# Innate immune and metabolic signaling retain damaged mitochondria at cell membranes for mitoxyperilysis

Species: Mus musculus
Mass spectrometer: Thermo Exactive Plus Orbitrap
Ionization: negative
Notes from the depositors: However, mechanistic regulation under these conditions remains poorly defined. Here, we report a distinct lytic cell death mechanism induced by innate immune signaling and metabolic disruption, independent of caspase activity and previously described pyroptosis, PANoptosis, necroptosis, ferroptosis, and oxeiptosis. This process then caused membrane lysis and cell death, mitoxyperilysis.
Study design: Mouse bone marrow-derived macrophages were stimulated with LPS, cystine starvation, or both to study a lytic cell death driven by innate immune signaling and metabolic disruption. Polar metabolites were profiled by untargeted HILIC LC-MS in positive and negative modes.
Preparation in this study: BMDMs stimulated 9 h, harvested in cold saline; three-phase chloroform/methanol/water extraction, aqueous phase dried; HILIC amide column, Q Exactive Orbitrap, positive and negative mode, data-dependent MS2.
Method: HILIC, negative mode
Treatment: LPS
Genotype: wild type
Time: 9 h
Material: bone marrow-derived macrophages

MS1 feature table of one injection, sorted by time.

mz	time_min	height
301.1628	20.29	2.1e5
118.0510	20.29	1.6e5
230.1256	20.29	1.5e5
104.0353	20.29	1.4e5
701.2465	20.29	1.2e5
469.1671	20.29	1.2e5
134.8662	20.29	1.1e5
559.7234	20.29	9.2e4
307.1144	20.29	8.3e4
131.0826	20.29	3.9e4
92.9279	20.29	3.7e4
216.1353	20.33	1.1e6
296.1226	20.37	2.1e5
260.1249	20.37	1.8e5
479.6856	20.37	1.7e5
791.7733	20.37	1.3e5
509.6960	20.37	9.1e4
208.9345	20.37	6.9e4
741.0021	20.37	4.9e4
836.9571	20.41	4.7e5
128.0354	20.41	2.3e5
566.6945	20.41	2.3e5
221.0600	20.41	2.3e5
203.1038	20.41	1.7e5
791.5228	20.41	7.8e4
635.6180	20.41	6.9e4
135.0299	20.41	4.3e4
530.1720	20.45	8.7e5
337.0009	20.45	7.6e4
218.0353	20.45	6.1e4
856.5021	20.45	3.8e4
146.0459	20.49	1.1e6
557.1785	20.49	5.7e5
742.2197	20.49	5.4e5
239.0164	20.49	3.4e5
607.7018	20.49	3.2e5
196.9943	20.49	2.8e5
132.0303	20.49	2.5e5
706.2424	20.49	2.0e5
280.0354	20.49	1.6e5
766.2660	20.49	1.5e5
503.1612	20.49	1.4e5
548.1716	20.49	1.0e5
299.0060	20.49	9.8e4
864.9528	20.49	9.0e4
545.1710	20.49	9.0e4
804.2214	20.49	6.5e4
687.1995	20.49	5.3e4
527.1661	20.49	5.3e4
282.0650	20.49	5.2e4
625.6918	20.49	5.0e4
774.5942	20.49	4.7e4
88.0402	20.49	4.6e4
769.2403	20.49	3.8e4
244.1413	20.54	4.6e5
531.6905	20.54	4.3e5
596.2309	20.54	2.0e5
638.5457	20.54	1.2e5
587.1829	20.54	1.0e5
120.0125	20.54	7.5e4
383.1194	20.54	6.8e4
347.0591	20.54	5.4e4
174.9924	20.54	3.9e4
498.6804	20.58	2.1e5
534.0762	20.58	1.1e5
287.1469	20.58	9.4e4
93.0345	20.58	3.8e4
842.6230	20.62	5.6e4
775.7810	20.62	4.4e4
117.0194	20.66	8.0e5
115.0037	20.66	3.5e5
147.0299	20.66	1.8e5
842.2916	20.66	7.8e4
815.6329	20.66	7.2e4
195.0509	20.66	6.4e4
88.9879	20.66	6.0e4
166.9752	20.66	5.9e4
174.0408	20.66	5.8e4
865.2882	20.66	5.7e4
852.8013	20.66	4.1e4
241.0119	20.66	4.0e4
552.7137	20.70	3.8e5
273.1565	20.70	3.7e5
232.1301	20.70	3.7e5
306.9603	20.70	1.4e5
96.9602	20.70	1.3e5
422.1779	20.70	1.2e5
398.1304	20.70	1.1e5
173.0091	20.70	1.0e5
560.2023	20.70	6.7e4
864.6191	20.70	6.6e4
436.1934	20.70	6.3e4
739.9229	20.70	6.1e4
171.0064	20.70	5.6e4
686.2330	20.70	5.2e4
261.0723	20.70	4.6e4
883.6610	20.70	3.8e4
898.3000	20.70	3.8e4
680.7333	20.74	7.9e5
494.6725	20.74	6.0e5
184.9857	20.74	5.3e5
621.2030	20.74	4.6e5
698.7214	20.74	2.1e5
600.1961	20.74	1.9e5
202.1196	20.74	1.6e5
229.0117	20.74	1.4e5
729.7210	20.74	1.4e5
271.9983	20.74	1.2e5
671.2093	20.74	1.2e5
323.0982	20.74	1.2e5
579.1906	20.74	1.1e5
671.7262	20.74	7.8e4
641.1989	20.74	7.5e4
835.2864	20.74	7.1e4
288.1310	20.74	6.3e4
191.0825	20.74	6.3e4
574.0557	20.74	6.2e4
194.9465	20.74	6.0e4
179.0562	20.74	5.1e4
772.0268	20.74	5.0e4
198.9832	20.74	4.7e4
230.0221	20.74	4.7e4
382.3676	20.74	4.7e4
217.9889	20.74	3.6e4
111.0088	20.78	6.3e5
323.0285	20.78	3.5e5
125.8993	20.78	2.2e5
168.9908	20.78	1.7e5
710.7435	20.78	1.5e5
134.0176	20.78	1.3e5
250.0388	20.78	1.0e5
266.0336	20.78	7.8e4
176.9359	20.78	6.5e4
71.0135	20.78	6.0e4
796.9451	20.78	5.1e4
247.0569	20.78	4.5e4
772.2781	20.78	4.2e4
298.1382	20.82	9.1e4
100.0404	20.82	9.0e4
567.7201	20.82	8.1e4
895.8374	20.82	7.5e4
842.0434	20.82	6.8e4
598.2830	20.82	6.7e4
213.0170	20.82	4.7e4
314.1121	20.82	4.0e4
731.7487	20.86	5.9e5
810.9604	20.86	1.5e5
896.3054	20.86	1.3e5
706.5746	20.86	1.2e5
742.7392	20.86	5.9e4
700.5715	20.86	5.9e4
706.9085	20.86	5.1e4
841.7925	20.86	4.9e4
812.2856	20.86	4.4e4
782.2737	20.91	5.8e5
808.2753	20.91	1.9e5
854.6315	20.91	1.2e5
722.7434	20.91	1.1e5
701.7376	20.91	9.1e4
800.2616	20.91	7.7e4
823.6242	20.91	6.5e4
878.6550	20.91	6.4e4
831.2612	20.91	6.4e4
433.6429	20.91	5.7e4
852.5453	20.91	4.8e4
807.9516	20.91	4.0e4
748.2553	20.91	3.7e4
647.7217	20.95	6.5e5
567.7023	20.95	5.5e5
270.0027	20.95	3.2e5
867.8066	20.95	1.0e5
484.1666	20.95	7.1e4
160.0615	20.95	5.2e4
245.0863	20.95	3.8e4
259.1408	20.99	2.8e5
760.2590	20.99	9.4e4
539.6879	20.99	8.6e4
794.8954	20.99	7.3e4
242.1508	20.99	5.6e4
61.9878	21.03	4.9e5
707.9223	21.03	1.3e5
826.0769	21.03	1.2e5
883.8136	21.03	1.2e5
708.0653	21.03	1.2e5
825.9100	21.03	1.0e5
833.2893	21.03	8.5e4
708.2092	21.03	7.8e4
640.7500	21.03	6.0e4
474.1700	21.03	4.3e4
560.6946	21.07	6.5e5
781.7819	21.07	2.0e5
688.7307	21.07	1.9e5
820.9512	21.07	8.4e4
438.1728	21.11	2.8e5
888.8300	21.11	2.1e5
816.2794	21.11	1.4e5
638.2056	21.11	1.3e5
806.9484	21.11	9.4e4
861.6402	21.11	4.4e4
136.8631	21.15	3.3e5
